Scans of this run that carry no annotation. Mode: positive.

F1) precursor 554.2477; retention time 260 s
ProductMz	RelativeIntensity
104.1077	3
148.0103	1
184.0734	26
185.0693	1
395.2560	1
500.2201	2
502.2026	1
502.2614	2
518.2314	5
519.2344	1
520.2471	1
536.1096	2
536.2332	11
537.2449	4
538.2329	1
552.2033	2
552.2269	2
554.2460	100

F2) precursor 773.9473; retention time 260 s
ProductMz	RelativeIntensity
213.1639	5
227.1389	5
319.2383	9
337.2526	24
383.2339	4
462.2635	100
463.2659	40
464.2678	9
480.1917	5
480.2763	40
481.2761	16
482.2564	6
498.2857	32
499.2916	7
516.2718	10
538.2536	5
538.2823	4
560.2609	5

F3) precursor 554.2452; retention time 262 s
ProductMz	RelativeIntensity
104.1082	6
125.0024	2
148.0062	3
184.0735	39
185.0807	5
258.0975	2
413.2585	3
484.2440	5
501.2214	2
518.2198	5
536.2363	13
537.1644	3
537.2330	4
538.2303	4
539.2386	2
552.2206	3
552.3069	2
554.2471	100

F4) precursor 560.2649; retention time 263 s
ProductMz	RelativeIntensity
156.1188	2
184.0359	3
184.0762	5
258.0994	2
276.0827	2
281.1271	2
295.2446	2
317.2188	2
337.2457	2
428.2626	3
463.2270	2
524.2390	3
524.2651	3
531.2722	2
554.2457	3
557.2638	3
558.2364	6
560.2618	100

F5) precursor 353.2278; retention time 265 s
ProductMz	RelativeIntensity
107.0449	4
107.0875	10
133.1046	4
135.0783	5
151.1175	4
159.1151	6
167.0958	4
184.0855	5
195.1034	10
207.0972	6
213.1684	4
217.0697	6
261.1016	7
269.0755	4
333.2029	4
335.2451	5
351.2029	7
353.2287	100

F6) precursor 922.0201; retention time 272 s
ProductMz	RelativeIntensity
104.1012	10
184.0771	5
245.1029	6
273.1067	4
515.2466	7
532.8894	5
538.2263	6
574.3077	9
575.2784	4
575.3214	6
922.0170	100

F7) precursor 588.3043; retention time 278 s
ProductMz	RelativeIntensity
104.1069	17
105.1128	4
121.1024	3
166.0609	2
184.0070	2
184.0274	2
184.0726	100
185.0770	11
186.0778	2
208.0508	2
258.1093	2
413.2646	2
516.3013	3
570.2864	3
571.2992	3
588.3002	8

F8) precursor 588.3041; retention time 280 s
ProductMz	RelativeIntensity
104.0666	2
104.0888	5
104.1074	15
124.9943	4
184.0740	100
185.0738	11
186.0805	3
240.0867	2
241.1716	2
258.1132	3
488.2380	3
516.3354	3
529.2505	3
534.2534	3
534.3232	3
570.2910	4
586.2972	2
588.3110	6

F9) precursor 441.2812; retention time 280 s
ProductMz	RelativeIntensity
105.0754	5
162.0750	5
184.0761	12
184.1135	5
193.0820	5
242.1432	5
268.1625	5
269.1322	7
360.1066	5
381.2281	6
439.2783	17
441.2822	100

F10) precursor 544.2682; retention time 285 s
ProductMz	RelativeIntensity
116.0919	2
140.0663	3
170.0835	2
174.9942	2
184.0712	6
250.1333	2
259.0794	2
268.1015	2
361.1793	2
391.1865	2
409.2255	2
470.1987	2
472.1998	2
538.2268	2
539.2612	2
541.2410	2
542.2505	4
544.2698	100

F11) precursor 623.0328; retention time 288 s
ProductMz	RelativeIntensity
289.9407	7
291.9404	6
331.9507	10
351.9601	8
352.9476	5
373.9644	5
393.9714	23
395.9684	7
413.9776	14
415.9736	14
455.9869	23
457.9858	6
475.9951	24
477.9894	42
540.0048	100
541.0087	10
558.0168	33
623.0340	99

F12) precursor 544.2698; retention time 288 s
ProductMz	RelativeIntensity
104.0779	3
104.1133	2
158.9691	2
169.1130	2
176.9102	2
184.0721	13
189.0108	2
212.1611	2
245.1611	2
256.1500	2
263.1289	2
291.1683	2
353.1305	2
377.2685	2
429.2866	2
438.1982	2
527.2656	2
544.2650	100

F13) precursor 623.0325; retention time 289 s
ProductMz	RelativeIntensity
247.9350	6
289.9397	7
329.9549	6
331.9538	12
351.9556	8
353.9491	6
373.9647	6
393.9684	18
413.9768	17
415.9725	14
455.9883	20
475.9918	25
477.9886	37
478.9913	8
540.0081	100
541.0111	10
558.0167	29
623.0323	88

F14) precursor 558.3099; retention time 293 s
ProductMz	RelativeIntensity
104.1058	29
146.9816	15
184.0695	7
185.0680	5
335.2539	4
373.2280	9
374.2346	3
375.2497	35
376.2513	8
377.2461	3
379.2900	3
499.2410	100
500.2392	30
501.2291	4
504.3014	6
534.1594	4
534.2166	11
558.3104	6

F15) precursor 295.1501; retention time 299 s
ProductMz	RelativeIntensity
95.0407	6
95.0871	7
119.0823	10
133.1030	6
147.0803	6
149.0308	5
149.0913	8
184.0752	6
189.0188	6
191.0119	5
196.0975	7
233.1008	7
277.2159	7
295.1488	100

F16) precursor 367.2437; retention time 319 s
ProductMz	RelativeIntensity
101.0617	6
131.0348	5
135.1094	8
143.0903	6
149.1341	11
160.1255	6
184.0812	6
199.1083	7
225.1787	9
234.0981	7
253.1971	6
261.1740	5
269.1591	5
365.2218	30
367.2429	100

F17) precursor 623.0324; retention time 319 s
ProductMz	RelativeIntensity
289.9431	8
290.9296	6
331.9532	12
351.9612	11
352.9424	6
353.9581	7
393.9675	27
413.9788	14
415.9709	17
455.9887	23
457.9802	8
475.9928	22
477.9900	36
478.9847	7
540.0053	100
541.0056	17
558.0140	39
623.0322	94

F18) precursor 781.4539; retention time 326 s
ProductMz	RelativeIntensity
184.0745	6
365.2291	6
367.2408	17
368.2132	2
368.2413	4
391.2412	3
437.0918	4
437.1924	100
438.1943	28
439.1610	2
439.2053	6

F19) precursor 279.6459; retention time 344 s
ProductMz	RelativeIntensity
104.1057	22
112.9925	5
125.0009	8
131.0016	10
149.0129	11
162.9516	5
167.0233	9
172.9537	6
181.0277	6
184.0722	100
185.0783	7
190.9641	12
198.9667	7
216.9763	26
228.9797	24
240.0984	17
258.0430	11
273.0013	6

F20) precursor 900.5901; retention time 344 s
ProductMz	RelativeIntensity
104.1072	30
146.9847	3
184.0725	3
483.2450	69
484.2478	18
485.2531	4
542.3177	100
543.3228	23
544.2823	2
544.3315	4

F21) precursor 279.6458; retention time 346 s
ProductMz	RelativeIntensity
95.0870	9
104.1064	22
105.1092	8
109.1022	8
112.9902	8
125.0000	11
131.0019	9
149.0135	27
167.0233	19
184.0730	100
185.0794	8
190.9632	15
198.9659	9
216.9778	34
228.9796	29
240.0926	19
244.0221	10
258.0439	10

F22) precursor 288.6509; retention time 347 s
ProductMz	RelativeIntensity
104.1054	13
125.0002	18
155.1111	5
162.9474	5
167.0249	10
181.0260	16
184.0725	100
185.0794	7
190.9594	5
210.9837	5
216.9771	21
228.9808	16
240.0551	7
240.1000	79
241.0852	5
241.1092	10
258.0476	4
274.0011	5

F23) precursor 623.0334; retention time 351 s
ProductMz	RelativeIntensity
184.0740	16
269.9388	6
289.9427	7
290.9210	5
331.9501	14
351.9590	14
393.9700	29
413.9803	13
415.9763	15
455.9870	22
475.9902	18
477.9900	42
478.9884	6
539.9105	8
540.0047	100
541.0065	17
558.0165	37
623.0325	94

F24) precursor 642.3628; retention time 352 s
ProductMz	RelativeIntensity
122.0617	9
140.0716	11
152.0722	13
184.0756	13
188.0926	44
206.1080	18
220.0371	13
276.0666	8
283.0150	9
294.0738	12
339.2874	100
340.2422	5
340.2887	26
463.2184	8
540.3149	10
541.3176	7
558.3147	18
559.3141	7

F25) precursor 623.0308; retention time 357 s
ProductMz	RelativeIntensity
184.0742	10
289.9440	11
311.9484	5
331.9549	8
351.9586	13
393.9724	21
413.9772	13
415.9683	9
455.9864	18
457.9776	9
475.9916	22
477.9850	30
478.9900	9
540.0048	100
541.0078	11
558.0184	33
559.0215	6
623.0299	86

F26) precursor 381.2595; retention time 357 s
ProductMz	RelativeIntensity
184.0730	13
193.1152	5
197.8155	4
209.1117	12
210.1149	5
216.9723	4
225.0202	3
247.1359	4
263.1271	6
278.1416	4
279.1235	7
279.1544	29
319.2250	4
349.2488	6
365.3124	4
379.1494	5
379.2414	100
381.2571	45

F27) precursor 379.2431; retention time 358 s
ProductMz	RelativeIntensity
104.1057	3
111.0909	3
163.1301	3
184.0732	8
191.1892	3
193.1179	5
205.1374	3
209.1133	18
211.0936	3
235.1091	3
247.1202	3
264.1072	3
278.1459	6
279.1541	21
280.1588	4
311.3071	4
377.2186	4
379.2433	100

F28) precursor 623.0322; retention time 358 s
ProductMz	RelativeIntensity
184.0688	12
287.9488	8
289.9425	9
311.9503	9
329.9592	8
331.9558	15
393.9707	21
413.9746	13
415.9739	14
455.9843	25
457.9786	8
475.9919	22
477.9880	47
540.0051	100
541.0042	16
558.0193	32
559.0197	6
623.0312	95

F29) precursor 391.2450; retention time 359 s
ProductMz	RelativeIntensity
95.0912	9
104.1133	5
111.1094	6
124.9918	6
145.1008	7
149.0253	100
150.0293	12
159.1070	5
184.0746	29
246.1817	5
389.2263	18
391.2452	36

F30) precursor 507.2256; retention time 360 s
ProductMz	RelativeIntensity
104.1081	8
105.0340	27
117.0722	28
124.9972	7
154.0281	20
184.0697	31
210.0487	42
224.1055	21
228.0663	19
238.1211	100
239.1273	21
256.1338	8
304.3012	38
322.3091	31
323.3051	8
445.2698	28
476.3079	15
477.3120	8

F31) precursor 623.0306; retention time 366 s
ProductMz	RelativeIntensity
184.0737	100
289.9413	6
331.9561	13
333.9508	7
351.9564	7
353.9495	6
393.9685	24
413.9757	13
415.9737	10
455.9890	20
457.9864	8
475.9913	21
477.9864	32
478.9778	6
540.0033	87
541.0060	12
558.0162	35
623.0352	84

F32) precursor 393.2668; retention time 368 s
ProductMz	RelativeIntensity
121.0275	4
125.0008	11
149.0251	55
150.0253	3
179.1315	5
184.0740	100
185.0752	3
186.0829	5
217.1454	3
262.2167	4
290.1378	5
290.2099	42
291.2207	7
308.2190	17
333.2843	3
351.2779	3
351.3008	4
393.2615	21

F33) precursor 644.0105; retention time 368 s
ProductMz	RelativeIntensity
134.0617	7
146.9762	7
152.0691	11
170.0578	6
184.0726	31
188.0952	28
220.0334	16
267.2629	7
283.0165	8
285.2799	9
294.0622	6
313.2703	6
341.2100	8
341.3021	100
342.3012	26
349.2269	15
461.2855	7
644.0135	11

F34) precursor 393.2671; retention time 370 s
ProductMz	RelativeIntensity
109.0996	5
124.9997	19
148.9815	7
149.0242	72
150.0321	6
151.1038	8
179.1272	8
184.0732	100
184.1514	5
185.0756	7
261.0941	5
290.1445	5
290.2126	21
292.2204	11
308.2278	9
309.2123	5
351.2957	5
391.2306	5

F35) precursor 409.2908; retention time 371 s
ProductMz	RelativeIntensity
98.9874	5
125.0020	3
143.1059	3
159.0722	3
177.1270	5
184.0525	3
184.0758	25
192.0861	3
250.2177	3
255.1112	4
290.2060	3
300.1552	3
317.0856	3
339.1844	3
343.2240	5
351.2449	3
407.2248	3
409.2913	100

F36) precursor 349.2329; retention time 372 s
ProductMz	RelativeIntensity
105.0775	3
190.9680	3
209.1125	5
210.1205	5
235.1326	3
349.2323	100

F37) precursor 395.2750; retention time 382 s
ProductMz	RelativeIntensity
105.0745	5
149.0251	3
150.0360	4
184.0720	17
185.0876	4
221.0816	2
245.0878	3
274.2198	6
292.2272	4
362.3134	3
393.2141	3
393.2643	6
395.2741	100

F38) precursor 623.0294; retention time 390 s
ProductMz	RelativeIntensity
184.0721	67
283.0172	100
284.0268	5
289.9440	5
331.9490	5
341.3029	39
342.3034	6
351.9605	5
393.9710	11
413.9738	5
415.9728	9
455.9824	13
475.9916	14
477.9872	20
540.0067	50
541.0099	7
558.0188	16
623.0317	52

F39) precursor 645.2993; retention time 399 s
ProductMz	RelativeIntensity
184.0720	7
268.9863	2
286.9897	87
287.9826	4
304.9984	4
341.3005	3
465.2325	100
466.2377	24
467.2447	4
645.3035	18

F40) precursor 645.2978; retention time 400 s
ProductMz	RelativeIntensity
184.0754	17
185.0808	2
286.8947	3
286.9890	85
287.9492	2
287.9919	9
288.9976	2
304.9968	9
333.2413	3
465.0928	2
465.2337	100
466.1528	3
466.2380	24
467.2144	4
467.2431	3
645.2939	16

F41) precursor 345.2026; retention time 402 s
ProductMz	RelativeIntensity
145.0506	37
147.1169	38
184.0746	100
188.1040	29

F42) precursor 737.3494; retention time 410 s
ProductMz	RelativeIntensity
124.9997	4
184.0723	75
185.0780	4
265.0066	12
283.0180	100
284.0213	6
425.2119	4
443.2525	6
455.3398	6
477.2117	4
477.3181	81
478.2551	4
478.3186	27
479.3195	6
495.3100	6
495.3402	4
496.3342	4
737.3497	31

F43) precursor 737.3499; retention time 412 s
ProductMz	RelativeIntensity
184.0724	81
185.0731	5
265.0063	10
283.0186	100
284.0278	4
291.0231	8
341.3039	5
363.2541	4
377.2673	5
425.2189	5
443.2543	8
453.0765	4
455.3338	10
477.3174	71
478.3188	23
479.3199	4
495.3258	12
737.3568	28

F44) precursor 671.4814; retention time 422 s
ProductMz	RelativeIntensity
184.0732	11
209.1126	8
331.2216	13
332.2252	3
363.2484	100
364.2515	21
365.2518	3

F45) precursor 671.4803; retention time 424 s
ProductMz	RelativeIntensity
104.1086	2
184.0729	34
209.1162	4
331.2224	24
332.2240	6
333.2264	2
361.2316	2
363.2491	100
364.1889	2
364.2525	20
365.2636	19
366.2657	5

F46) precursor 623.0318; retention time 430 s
ProductMz	RelativeIntensity
184.0688	14
289.9416	6
290.9218	6
331.9579	12
351.9593	6
353.9638	7
393.9737	17
413.9752	16
414.9582	6
415.9695	17
455.9856	19
457.9843	7
475.9977	26
477.9884	42
540.0040	100
541.0029	8
558.0165	32
623.0320	84

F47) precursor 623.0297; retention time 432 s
ProductMz	RelativeIntensity
184.0740	15
247.9345	6
291.9345	6
329.9546	6
331.9560	16
351.9637	10
393.9645	19
413.9733	12
415.9680	9
455.9877	19
457.9767	7
475.9913	23
476.9987	6
477.9890	39
540.0063	85
541.0092	8
558.0156	37
623.0327	100

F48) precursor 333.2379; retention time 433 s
ProductMz	RelativeIntensity
95.0757	4
145.1012	5
331.1822	5
331.2263	14
333.2350	100

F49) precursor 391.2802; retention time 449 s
ProductMz	RelativeIntensity
97.0689	3
149.0215	32
150.0303	6
167.0165	3
184.0735	6
209.1147	66
210.1242	5
237.1464	7
277.1329	3
327.1632	3
333.2374	3
349.2086	4
349.2296	7
389.2328	3
391.2769	100

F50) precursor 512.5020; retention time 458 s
ProductMz	RelativeIntensity
135.0815	5
149.0894	5
151.1115	6
184.0699	11
228.2366	12
256.2643	100
257.1803	5
257.2659	34
274.2657	16
283.2629	96
284.2661	20
285.2644	8
311.2885	13
389.1863	5
494.4884	9
512.4987	56

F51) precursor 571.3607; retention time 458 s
ProductMz	RelativeIntensity
127.0515	4
184.0746	16
189.0462	4
209.1112	4
247.2457	4
279.1223	6
327.2247	4
340.9720	4
527.2947	5
527.3463	5
527.3827	6
528.3639	5
569.4082	4
571.3572	100

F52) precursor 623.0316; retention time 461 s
ProductMz	RelativeIntensity
125.9903	6
184.0720	13
245.9279	7
289.9454	8
331.9507	14
351.9524	15
393.9685	25
413.9755	14
415.9631	11
455.9836	23
475.9907	27
477.9165	6
477.9848	38
540.0073	100
541.0062	11
558.0201	21
559.0108	7
623.0286	92

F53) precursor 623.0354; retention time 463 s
ProductMz	RelativeIntensity
184.0742	10
269.9392	7
287.9471	6
331.9560	12
351.9614	11
373.9676	9
393.9678	19
413.9754	11
415.9729	10
455.9854	17
475.9929	17
476.9867	6
477.9880	36
478.9731	10
540.0056	100
541.0104	13
558.0143	26
623.0312	88

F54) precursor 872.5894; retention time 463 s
ProductMz	RelativeIntensity
135.0029	3
146.9504	4
184.0268	5
184.0725	100
185.0736	13
445.2846	3
485.3150	5
489.3226	3
689.3773	4
689.5292	28
690.4719	7
690.5385	18
813.5225	23
814.4775	7
814.5320	10
815.4756	4
815.5369	3
872.5994	22

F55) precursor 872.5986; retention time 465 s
ProductMz	RelativeIntensity
146.9845	6
184.0182	5
184.0736	100
185.0757	8
687.5173	5
689.4004	6
689.4483	5
689.5279	32
690.4283	4
690.4890	4
690.5420	15
691.5203	5
811.5056	6
813.5248	20
814.5153	11
815.5071	6
870.5806	3
872.5903	15

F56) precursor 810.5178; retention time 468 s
ProductMz	RelativeIntensity
146.9831	13
184.0726	100
185.0756	4
200.9587	3
339.2845	2
627.3760	4
627.4594	15
628.4615	9
628.5314	2
629.4813	6
751.3808	7
751.4518	16
752.4551	6
753.4670	6
810.5299	6

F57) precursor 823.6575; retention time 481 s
ProductMz	RelativeIntensity
146.9829	7
184.0735	48
423.3212	100
424.3250	23
425.3259	4
441.3329	30
442.3356	11
464.3410	5
465.3567	3
639.4911	13
640.5043	6
641.5143	13
642.5140	7
763.4536	4
764.5300	3
765.5085	7
766.5117	7
767.4860	3

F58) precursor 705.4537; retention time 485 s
ProductMz	RelativeIntensity
184.0724	27
209.1137	100
210.1190	9
226.9468	4
263.1241	26
264.1217	5
265.1486	3
295.1545	3
703.4728	3

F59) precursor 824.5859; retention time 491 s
ProductMz	RelativeIntensity
146.9837	20
184.0733	100
185.0704	6
186.0821	6
437.1913	5
639.3834	6
639.4993	29
640.4896	12
641.5063	27
642.5133	12
643.5153	9
763.4450	9
763.4913	14
764.4958	9
765.5017	13
766.5086	8
767.4906	8
822.5651	10

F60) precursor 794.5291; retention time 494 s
ProductMz	RelativeIntensity
146.9823	22
184.0737	100
185.0735	7
200.9538	7
479.2199	5
611.4590	85
612.4603	32
613.4761	36
614.4632	9
614.4973	7
615.4953	8
735.4578	43
736.3983	7
736.4615	16
737.4694	22
738.4736	8
739.4825	10
794.5300	14

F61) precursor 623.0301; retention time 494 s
ProductMz	RelativeIntensity
184.0715	7
204.9763	11
269.9315	7
289.9489	10
291.9394	9
331.9460	8
353.9483	8
393.9669	19
413.9735	20
415.9689	11
455.9762	27
457.9911	7
476.0022	21
477.9907	24
540.0050	100
541.0093	8
558.0159	25
623.0307	78

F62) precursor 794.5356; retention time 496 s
ProductMz	RelativeIntensity
146.9812	20
184.0733	100
185.0782	5
461.3202	4
479.2175	5
589.4850	3
611.3359	6
611.4651	78
612.4582	36
613.4792	31
614.4886	12
615.5005	13
735.4506	46
736.4597	24
737.4754	18
738.4805	4
739.4813	8
794.5245	22

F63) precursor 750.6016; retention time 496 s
ProductMz	RelativeIntensity
146.9781	6
184.0726	37
189.0186	8
200.9520	3
216.9218	2
253.1250	2
301.1410	15
302.1383	3
342.9678	3
343.2629	2
410.7787	3
413.2609	100
414.2008	3
414.2652	24
415.2685	4
570.4828	5
570.5272	5
694.5187	5

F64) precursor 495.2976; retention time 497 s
ProductMz	RelativeIntensity
102.1189	9
184.0671	12
184.8833	6
185.0721	5
226.9470	6
493.3430	8
495.2954	100

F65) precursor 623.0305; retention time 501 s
ProductMz	RelativeIntensity
184.0742	11
289.9448	18
329.9585	10
331.9449	19
351.9592	15
393.9710	18
413.9727	20
415.9601	18
455.9483	14
455.9855	31
457.9870	10
475.9943	34
477.9884	38
478.9866	10
540.0057	97
540.9932	13
558.0167	47
623.0289	100

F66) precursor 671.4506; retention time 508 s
ProductMz	RelativeIntensity
200.9546	4
209.1177	6
210.1258	2
333.2216	2
333.2437	3
357.2384	2
361.2003	7
362.1942	2
379.2267	2
387.2493	7
388.2195	2
391.2224	2
469.3312	4
473.2832	2
571.3483	2
653.4352	4
669.4742	3
671.4469	100

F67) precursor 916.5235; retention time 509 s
ProductMz	RelativeIntensity
146.9837	73
158.9679	10
164.9936	10
184.0522	27
184.0742	31
185.0817	19
226.9530	13
336.9265	11
446.9040	8
575.5078	15
597.3989	8
597.4849	44
598.4923	17
721.4783	38
722.4704	26
780.5468	100
781.5554	32
782.5527	15

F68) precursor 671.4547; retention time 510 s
ProductMz	RelativeIntensity
184.0758	3
200.9562	6
209.1099	8
261.1467	3
279.1054	3
289.1367	3
333.2354	5
349.2332	5
361.2057	8
379.1907	2
387.2513	4
473.2877	3
573.3811	3
651.3660	3
652.2147	3
653.4584	3
669.4759	5
671.4509	100

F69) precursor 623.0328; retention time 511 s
ProductMz	RelativeIntensity
158.9646	12
216.9111	9
289.9436	8
292.9248	11
331.9551	16
351.9658	8
353.9485	9
393.9671	17
413.9660	20
455.9870	25
457.9772	9
475.9909	19
477.9940	41
478.9908	8
540.0099	100
540.9839	8
558.0173	32
623.0364	78

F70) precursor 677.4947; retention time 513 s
ProductMz	RelativeIntensity
184.0673	16
200.9530	98
209.1123	81
210.1133	10
221.1165	48
235.1292	49
236.1405	11
249.1446	17
264.1335	12
265.1404	9
295.1509	100
296.1335	9
296.1519	9
333.2404	16
336.9305	13
365.2343	28
675.4580	12
675.4999	20

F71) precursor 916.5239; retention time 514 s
ProductMz	RelativeIntensity
146.9530	6
146.9812	51
158.9630	6
184.0711	36
200.9526	10
575.5007	13
576.4895	10
576.5262	6
597.4843	26
598.4677	11
721.4847	30
722.4711	19
780.3827	9
780.5561	100
781.5370	25
782.5101	6
782.5497	11
848.5343	6

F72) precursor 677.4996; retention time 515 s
ProductMz	RelativeIntensity
184.0719	7
200.9507	100
209.1137	51
221.0850	10
221.1138	48
226.9565	9
235.1318	40
249.1480	9
263.1559	7
264.1332	46
295.1463	59
333.2384	15
349.2290	11
365.2243	8
675.4794	17
675.5058	21
675.5533	7
677.4923	25

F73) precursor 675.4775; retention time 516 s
ProductMz	RelativeIntensity
195.0970	15
200.9517	100
201.9549	8
209.1132	47
221.1139	25
226.9518	14
235.0871	11
235.1315	53
236.1367	8
264.1315	73
265.1339	13
295.1500	35
333.2397	19
363.2082	11
365.2310	9
673.4107	8
673.4830	20
675.4727	10

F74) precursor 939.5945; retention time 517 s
ProductMz	RelativeIntensity
146.9825	14
158.9657	7
167.1158	7
184.0714	34
185.0717	8
226.9508	33
286.9860	6
336.9344	7
362.9150	11
396.8807	6
410.8551	9
430.9241	6
597.4738	11
780.5404	11
781.5649	7
806.5008	10
806.5612	7
939.5886	100

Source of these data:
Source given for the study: animalia
Acquired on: maXis
Preparation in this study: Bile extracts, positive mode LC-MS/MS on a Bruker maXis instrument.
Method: positive mode LC-MS/MS, maXis
Material: bile
Study: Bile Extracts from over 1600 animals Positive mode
